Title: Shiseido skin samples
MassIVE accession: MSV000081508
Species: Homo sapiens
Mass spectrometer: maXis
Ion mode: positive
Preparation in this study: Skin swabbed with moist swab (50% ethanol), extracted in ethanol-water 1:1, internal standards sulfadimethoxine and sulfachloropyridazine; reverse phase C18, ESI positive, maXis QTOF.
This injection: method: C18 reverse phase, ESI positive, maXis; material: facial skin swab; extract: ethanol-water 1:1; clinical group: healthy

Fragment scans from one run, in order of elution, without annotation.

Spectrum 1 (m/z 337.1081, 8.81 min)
<pre>
151.095   13.38
157.101   20.43
169.077   20.43
213.133   24.57
213.209   3.65
260.102   11.68
289.986   15.33
294.213   16.78
335.169   8.27
337.103   100.00
</pre>

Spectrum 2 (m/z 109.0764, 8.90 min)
<pre>
108.055   10.87
109.076   100.00
109.529   6.32
</pre>

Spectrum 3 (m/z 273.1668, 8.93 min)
<pre>
135.116   22.31
167.069   20.39
196.142   24.79
213.126   22.86
229.131   14.05
257.106   14.33
257.249   15.70
273.169   100.00
</pre>

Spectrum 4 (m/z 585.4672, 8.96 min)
<pre>
117.115   15.56
153.091   17.18
177.117   15.03
179.069   15.56
191.903   18.25
252.192   10.20
260.763   7.34
284.812   15.03
301.176   8.76
303.069   8.23
317.175   16.46
359.791   7.87
411.351   12.70
416.696   8.94
418.995   10.55
432.710   18.07
491.432   13.06
505.450   13.42
581.945   8.94
582.514   10.02
583.396   21.29
585.467   100.00
</pre>

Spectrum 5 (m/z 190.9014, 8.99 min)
<pre>
88.081   53.86
174.086   100.00
</pre>

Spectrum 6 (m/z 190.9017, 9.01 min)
<pre>
106.054   100.00
137.094   76.82
156.140   80.39
172.087   73.24
173.107   64.30
174.094   39.30
</pre>

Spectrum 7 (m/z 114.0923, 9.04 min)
<pre>
96.084   16.37
114.091   100.00
</pre>

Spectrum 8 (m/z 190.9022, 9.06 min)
<pre>
106.064   63.76
133.065   57.21
169.955   55.08
175.079   46.37
190.903   100.00
</pre>

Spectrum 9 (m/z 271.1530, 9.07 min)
<pre>
135.005   34.79
137.092   23.47
185.069   24.06
212.070   15.94
213.145   23.77
230.140   21.74
237.109   3.77
249.957   16.24
254.152   21.15
255.112   22.61
271.152   100.00
</pre>

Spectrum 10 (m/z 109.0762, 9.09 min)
<pre>
109.077   100.00
109.106   14.32
</pre>

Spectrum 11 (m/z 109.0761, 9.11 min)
<pre>
108.520   25.22
109.076   100.00
</pre>

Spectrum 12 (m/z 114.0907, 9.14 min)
<pre>
114.066   18.38
114.090   100.00
114.130   20.40
</pre>

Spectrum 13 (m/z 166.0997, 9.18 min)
<pre>
86.096   26.51
124.089   68.80
125.081   51.27
137.104   31.18
138.091   28.32
166.100   100.00
</pre>

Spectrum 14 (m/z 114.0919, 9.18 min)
<pre>
111.517   11.75
114.091   100.00
</pre>

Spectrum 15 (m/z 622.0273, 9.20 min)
<pre>
141.124   9.17
175.134   20.41
175.157   12.38
182.966   8.60
196.968   8.48
229.916   8.48
245.974   8.03
247.047   11.93
267.939   8.83
271.974   8.95
290.828   16.17
291.935   8.37
295.281   9.06
331.951   8.83
351.959   8.26
373.160   9.98
414.121   9.17
429.287   11.35
534.977   8.72
558.020   8.14
562.765   12.61
622.028   100.00
</pre>

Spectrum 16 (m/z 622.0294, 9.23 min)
<pre>
117.091   18.47
175.132   9.44
177.115   10.14
193.193   9.44
208.916   8.75
212.916   10.28
213.121   10.14
227.928   8.61
247.939   12.22
249.990   9.44
250.916   8.33
291.946   8.47
307.218   9.17
369.245   11.11
456.767   10.83
494.992   11.53
536.875   9.44
540.003   8.47
551.324   10.97
600.871   8.47
613.350   10.14
622.026   100.00
</pre>

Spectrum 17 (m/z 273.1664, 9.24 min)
<pre>
271.143   16.25
273.165   100.00
</pre>

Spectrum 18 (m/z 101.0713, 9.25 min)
<pre>
101.071   100.00
</pre>

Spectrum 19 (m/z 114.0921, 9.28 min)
<pre>
113.070   27.29
114.054   18.65
114.089   100.00
114.241   8.11
</pre>

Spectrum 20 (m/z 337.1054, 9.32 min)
<pre>
123.104   13.82
142.124   10.58
151.098   20.31
159.098   3.52
184.170   13.68
313.003   10.86
319.282   8.75
335.195   11.29
337.104   100.00
</pre>

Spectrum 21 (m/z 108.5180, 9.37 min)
<pre>
98.007   100.00
</pre>

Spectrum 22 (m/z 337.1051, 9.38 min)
<pre>
133.981   25.93
149.060   24.06
171.136   18.18
233.907   25.93
310.162   19.79
335.215   13.10
335.336   18.44
337.102   100.00
</pre>

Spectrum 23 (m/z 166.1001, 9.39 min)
<pre>
80.946   20.96
98.921   20.73
123.094   29.39
123.950   14.70
125.067   20.00
125.084   21.92
125.130   26.98
166.099   100.00
</pre>

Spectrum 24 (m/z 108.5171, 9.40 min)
<pre>
101.135   100.00
</pre>

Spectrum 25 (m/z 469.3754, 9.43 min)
<pre>
101.058   6.35
132.983   8.23
190.896   8.02
197.080   7.50
223.146   6.87
244.069   7.40
248.974   7.81
249.915   7.60
269.003   6.98
287.175   14.27
288.177   5.83
305.190   4.79
327.158   7.29
328.086   6.04
328.999   8.33
366.864   7.50
401.221   6.77
408.310   4.90
467.222   12.19
467.271   8.44
467.411   7.71
469.381   100.00
</pre>

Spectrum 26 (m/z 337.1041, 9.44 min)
<pre>
80.948   8.57
101.063   11.77
134.088   8.18
158.964   3.20
169.023   8.57
200.853   4.99
220.982   8.83
228.997   1.41
236.051   7.80
256.260   8.18
267.285   8.95
269.053   2.05
278.150   7.67
300.017   6.27
318.270   8.95
319.284   13.43
322.271   8.83
335.156   14.32
335.186   8.44
335.220   12.66
337.103   100.00
</pre>

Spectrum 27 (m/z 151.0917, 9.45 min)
<pre>
124.087   96.46
132.966   100.00
133.821   56.46
</pre>

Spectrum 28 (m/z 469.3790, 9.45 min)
<pre>
135.003   8.53
230.876   13.10
239.167   10.70
287.169   10.58
301.900   7.93
319.139   5.89
362.945   8.53
425.021   6.37
467.217   2.04
467.418   10.46
469.383   100.00
</pre>

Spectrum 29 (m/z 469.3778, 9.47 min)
<pre>
80.949   7.86
104.969   15.48
173.046   5.63
195.096   3.99
229.028   6.10
237.226   7.27
243.939   9.73
267.105   8.44
288.173   8.21
300.723   2.70
302.083   10.43
302.186   6.10
302.823   7.39
333.211   8.09
334.817   7.50
402.781   5.28
451.362   7.39
451.522   1.29
467.372   12.07
467.672   7.97
469.380   100.00
</pre>

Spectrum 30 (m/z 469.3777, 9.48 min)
<pre>
104.973   7.51
134.031   6.09
163.045   8.93
177.084   3.52
181.052   5.75
204.979   3.59
226.923   6.63
239.234   5.14
250.859   5.75
276.237   3.31
287.176   4.87
293.180   4.94
302.106   5.55
334.204   3.52
388.755   4.40
399.180   3.92
404.783   3.25
423.334   4.53
452.372   5.82
466.971   3.86
467.478   4.60
469.378   100.00
</pre>

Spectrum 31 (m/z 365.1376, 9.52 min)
<pre>
162.057   16.24
184.888   17.72
347.312   12.68
349.266   11.94
349.302   9.89
365.139   100.00
</pre>

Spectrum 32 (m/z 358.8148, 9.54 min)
<pre>
129.038   66.69
185.888   66.69
190.905   100.00
193.095   15.60
200.982   64.55
222.978   32.63
242.845   78.03
312.962   14.19
317.099   40.44
357.152   89.37
357.189   62.41
357.223   69.54
357.284   37.59
</pre>

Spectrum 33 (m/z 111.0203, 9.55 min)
<pre>
101.012   100.00
</pre>

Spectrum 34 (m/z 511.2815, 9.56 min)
<pre>
142.939   100.00
144.938   5.06
160.947   20.50
177.016   12.84
202.085   9.34
233.086   10.25
293.202   13.35
326.902   9.60
343.080   4.80
345.113   8.43
354.935   8.43
373.815   6.35
469.375   13.23
469.403   14.78
470.383   14.27
471.406   6.87
473.403   4.67
489.838   8.95
490.797   15.05
504.923   5.71
508.823   7.39
511.283   56.15
</pre>

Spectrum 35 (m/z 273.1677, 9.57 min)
<pre>
146.999   15.61
163.112   23.56
190.115   27.95
212.119   14.53
239.130   15.89
255.154   13.70
256.158   13.98
257.146   16.16
273.169   100.00
</pre>

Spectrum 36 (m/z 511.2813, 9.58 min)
<pre>
142.937   100.00
142.975   6.21
160.951   12.21
177.040   5.65
371.206   5.09
509.451   6.07
511.281   21.84
</pre>

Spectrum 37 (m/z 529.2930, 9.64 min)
<pre>
139.942   13.16
142.940   100.00
144.924   9.62
191.040   7.47
208.888   10.00
226.961   9.88
251.963   9.75
270.831   8.73
395.121   4.56
455.088   10.13
483.723   8.36
485.311   7.09
510.451   5.06
511.283   55.18
512.290   32.15
513.273   9.24
522.816   6.20
527.324   5.70
527.445   8.23
529.288   18.98
</pre>

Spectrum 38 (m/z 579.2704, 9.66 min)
<pre>
87.041   10.66
117.094   9.91
164.920   100.00
210.925   12.02
212.921   7.68
214.009   8.30
253.011   6.45
273.261   6.69
278.121   15.37
300.193   12.89
300.301   7.43
307.108   7.31
311.325   9.30
372.949   12.27
425.007   6.69
460.280   13.38
484.734   10.78
500.398   9.91
502.331   6.82
511.266   6.45
560.804   11.77
579.275   16.11
</pre>

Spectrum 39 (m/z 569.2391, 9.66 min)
<pre>
164.922   100.00
200.895   38.48
202.898   21.81
211.125   10.11
226.006   10.64
249.143   5.67
260.162   16.14
309.321   11.17
434.251   9.22
443.146   8.33
464.927   5.50
466.269   8.51
512.301   12.94
566.351   9.93
567.225   9.40
567.293   9.05
567.467   6.38
569.233   12.59
</pre>

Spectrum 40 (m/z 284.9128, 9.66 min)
<pre>
80.952   100.00
192.878   31.47
204.091   20.56
216.921   39.58
233.902   37.38
251.909   26.49
261.892   20.25
270.147   23.05
279.902   38.62
283.118   24.93
283.279   18.38
</pre>

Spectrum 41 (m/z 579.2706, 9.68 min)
<pre>
80.945   10.69
142.939   13.87
144.941   6.54
158.993   5.15
164.921   100.00
182.929   8.12
183.066   7.62
199.069   7.62
210.928   12.87
226.952   10.00
259.891   7.13
291.217   6.63
294.935   8.61
337.375   4.95
361.140   5.74
398.385   5.05
415.226   6.04
466.192   6.63
511.291   7.82
577.377   5.15
577.516   7.13
579.271   9.50
</pre>

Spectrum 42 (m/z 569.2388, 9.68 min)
<pre>
164.921   100.00
198.858   11.85
199.098   10.70
200.900   31.59
202.892   12.61
204.078   7.14
216.924   7.51
218.906   9.55
284.811   13.12
291.152   7.90
300.048   7.01
462.735   6.24
529.299   9.55
549.471   4.71
563.380   8.79
</pre>

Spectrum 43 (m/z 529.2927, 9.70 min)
<pre>
140.081   5.52
142.938   100.00
145.076   6.40
145.902   5.22
154.988   5.91
160.953   10.94
242.197   8.08
243.127   7.88
300.269   5.32
306.800   6.70
348.987   11.04
355.224   12.51
413.251   6.30
511.279   39.79
512.285   18.92
513.287   8.67
527.257   6.80
527.303   5.32
527.408   5.71
</pre>

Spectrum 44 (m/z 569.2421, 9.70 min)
<pre>
164.922   100.00
182.926   9.89
200.898   26.66
201.165   12.08
202.896   18.41
219.159   6.73
283.279   9.48
311.312   8.79
337.109   11.26
358.752   13.73
367.178   12.78
374.264   13.18
398.992   6.59
401.283   8.79
404.965   6.32
431.256   10.58
500.379   17.03
505.324   7.97
511.289   11.81
525.384   12.23
566.566   6.32
567.322   8.65
</pre>

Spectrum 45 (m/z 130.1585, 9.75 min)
<pre>
106.014   29.10
111.092   6.34
130.160   100.00
</pre>

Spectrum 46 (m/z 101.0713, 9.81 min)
<pre>
100.518   17.49
101.073   100.00
101.541   6.15
</pre>

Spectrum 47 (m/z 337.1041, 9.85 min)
<pre>
225.109   9.29
270.744   3.65
319.307   3.98
321.201   10.45
335.189   12.27
335.227   7.96
337.103   100.00
</pre>

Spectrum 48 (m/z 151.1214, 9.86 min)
<pre>
109.078   61.72
110.072   100.00
146.925   30.86
</pre>

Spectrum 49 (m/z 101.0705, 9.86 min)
<pre>
100.112   8.40
101.070   100.00
101.106   10.11
101.136   2.89
</pre>

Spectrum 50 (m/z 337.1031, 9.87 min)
<pre>
151.011   13.45
151.093   8.39
196.109   10.78
226.951   5.19
318.303   8.79
319.291   12.92
337.101   100.00
</pre>

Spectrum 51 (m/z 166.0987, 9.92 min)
<pre>
106.902   100.00
125.086   81.43
148.085   74.44
163.145   75.60
</pre>

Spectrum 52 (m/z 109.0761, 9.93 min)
<pre>
89.509   6.11
109.076   100.00
</pre>

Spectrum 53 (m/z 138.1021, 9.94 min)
<pre>
97.072   15.69
104.956   5.55
120.056   7.08
138.100   100.00
</pre>

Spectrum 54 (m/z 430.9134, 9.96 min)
<pre>
90.969   20.24
158.959   10.85
158.974   11.44
204.905   14.51
226.950   100.00
227.020   10.85
227.141   4.25
230.016   15.69
276.877   6.74
288.919   7.04
307.802   4.10
308.212   6.45
362.831   6.45
362.929   13.93
363.942   10.71
366.829   12.76
382.837   13.20
400.710   4.84
413.348   11.44
429.240   12.61
</pre>

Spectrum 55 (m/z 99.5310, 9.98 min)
<pre>
76.931   7.37
79.018   40.48
87.004   5.63
88.004   45.58
88.022   100.00
90.008   17.57
91.027   10.72
97.010   49.73
97.029   47.85
98.012   11.26
</pre>

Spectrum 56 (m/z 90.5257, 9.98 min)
<pre>
79.017   35.25
88.004   27.00
88.023   100.00
88.082   28.76
</pre>

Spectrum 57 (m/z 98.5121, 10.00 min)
<pre>
76.999   7.77
78.081   4.00
79.017   39.89
86.005   4.81
87.004   100.00
88.023   77.05
89.023   4.00
90.008   4.73
90.949   4.21
91.988   4.28
96.010   45.95
97.009   25.02
</pre>

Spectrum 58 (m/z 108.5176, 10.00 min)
<pre>
74.936   20.56
77.995   50.49
86.007   64.50
87.003   100.00
87.056   7.48
89.938   14.72
89.962   16.59
90.947   77.59
95.031   23.60
96.008   95.31
97.936   14.49
98.014   42.75
98.869   5.37
99.016   24.06
100.858   7.71
105.014   26.88
</pre>
